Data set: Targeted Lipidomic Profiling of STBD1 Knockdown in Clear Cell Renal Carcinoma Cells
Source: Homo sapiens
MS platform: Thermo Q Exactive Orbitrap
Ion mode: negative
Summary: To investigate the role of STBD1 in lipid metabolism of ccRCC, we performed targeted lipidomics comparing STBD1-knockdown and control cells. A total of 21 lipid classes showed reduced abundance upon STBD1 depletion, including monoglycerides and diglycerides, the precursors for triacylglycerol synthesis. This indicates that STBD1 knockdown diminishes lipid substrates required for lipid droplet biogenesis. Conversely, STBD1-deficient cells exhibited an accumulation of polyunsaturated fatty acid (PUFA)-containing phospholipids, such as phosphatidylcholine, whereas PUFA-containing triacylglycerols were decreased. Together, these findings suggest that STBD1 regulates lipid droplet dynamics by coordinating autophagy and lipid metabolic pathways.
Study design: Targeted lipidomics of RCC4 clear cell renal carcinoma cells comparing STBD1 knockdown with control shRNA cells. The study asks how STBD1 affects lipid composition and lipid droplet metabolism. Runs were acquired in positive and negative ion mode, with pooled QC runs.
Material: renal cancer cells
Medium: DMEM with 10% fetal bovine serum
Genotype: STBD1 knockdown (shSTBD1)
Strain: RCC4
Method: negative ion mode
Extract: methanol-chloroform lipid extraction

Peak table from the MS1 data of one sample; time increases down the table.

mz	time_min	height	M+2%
891.3309	1.83	1.9e4	-
255.8223	1.83	1.9e4	-
528.3101	1.83	1.7e4	-
270.2157	1.83	1.6e4	-
261.2298	1.83	1.3e4	-
281.2126	1.83	1.2e4	-
327.2542	1.83	1.2e4	-
452.2787	1.85	1.4e5	-
563.3620	1.85	9.4e4	36
625.3617	1.85	8.1e4	-
777.3527	1.85	7.7e4	-
693.3482	1.85	5.9e4	-
703.3487	1.85	5.6e4	-
755.3552	1.85	5.4e4	-
1101.7821	1.85	5.2e4	-
699.3365	1.85	4.2e4	-
721.3210	1.85	3.8e4	39
761.3375	1.85	3.8e4	-
645.3210	1.85	3.7e4	-
260.9224	1.85	3.0e4	-
718.3125	1.85	3.0e4	-
743.3031	1.85	2.9e4	-
229.9204	1.85	2.7e4	-
506.3256	1.85	2.6e4	-
249.2613	1.85	2.6e4	-
225.1130	1.85	2.6e4	-
854.2880	1.85	2.5e4	-
823.3431	1.85	2.5e4	-
590.3805	1.85	2.4e4	-
243.1964	1.85	2.4e4	-
571.3776	1.85	2.2e4	-
767.3238	1.85	2.0e4	-
260.6119	1.85	2.0e4	-
725.3392	1.85	2.0e4	-
594.3418	1.85	1.8e4	-
835.3112	1.85	1.7e4	-
713.3086	1.85	1.6e4	-
281.2487	1.85	1.6e4	-
250.9815	1.85	1.6e4	-
536.0204	1.85	1.6e4	-
297.2075	1.85	1.5e4	-
617.0404	1.85	1.4e4	-
625.3364	1.85	1.4e4	-
210.9492	1.85	1.2e4	-
687.3679	1.88	8.9e4	-
631.3487	1.88	6.0e4	-
845.3398	1.88	4.8e4	-
771.3354	1.88	4.1e4	-
640.3719	1.88	3.7e4	-
512.3627	1.88	3.0e4	-
786.3012	1.88	2.9e4	-
839.3230	1.88	2.8e4	-
248.9841	1.88	2.7e4	-
238.8915	1.88	2.5e4	-
913.3272	1.88	2.5e4	-
248.6874	1.88	2.5e4	-
288.2929	1.88	2.4e4	-
328.0986	1.88	2.4e4	-
239.9029	1.88	2.2e4	-
231.9174	1.88	2.2e4	-
907.3109	1.88	2.2e4	-
657.3524	1.88	1.9e4	-
303.1452	1.88	1.4e4	-
255.1240	1.88	1.4e4	-
297.1709	1.88	1.3e4	-
680.4148	1.90	3.2e4	-
1013.7292	1.90	2.7e4	-
269.1394	1.90	1.5e4	-
484.3319	1.93	1.5e5	-
506.2890	1.93	9.0e4	-
390.2687	1.93	5.7e4	-
667.3061	1.93	3.5e4	-
585.2637	1.93	3.2e4	-
222.7257	1.93	2.6e4	-
1768.7793	1.93	2.3e4	-
280.1516	1.93	2.3e4	-
757.2880	1.93	2.2e4	-
605.2969	1.93	1.9e4	-
735.2945	1.93	1.7e4	-
1465.9690	1.93	1.6e4	-
553.3259	1.96	1.3e5	-
621.3134	1.96	5.7e4	-
689.3008	1.96	3.7e4	-
543.2968	1.96	1.8e4	-
795.2746	1.98	1.5e5	18
511.3047	1.98	5.1e4	-
524.3353	1.98	4.7e4	-
546.2819	1.98	3.8e4	-
614.2688	1.98	2.1e4	-
368.3173	1.98	2.0e4	-
671.2686	2.01	2.4e4	-
681.2971	2.01	2.3e4	-
538.3159	2.01	1.9e4	-
698.2873	2.04	2.0e4	-
491.2812	2.04	1.3e4	-
459.2947	2.07	1.8e4	-
402.3021	2.09	2.6e4	-
526.3522	2.12	1.6e5	-
504.2719	2.12	4.8e4	-
554.3472	2.12	3.0e4	-
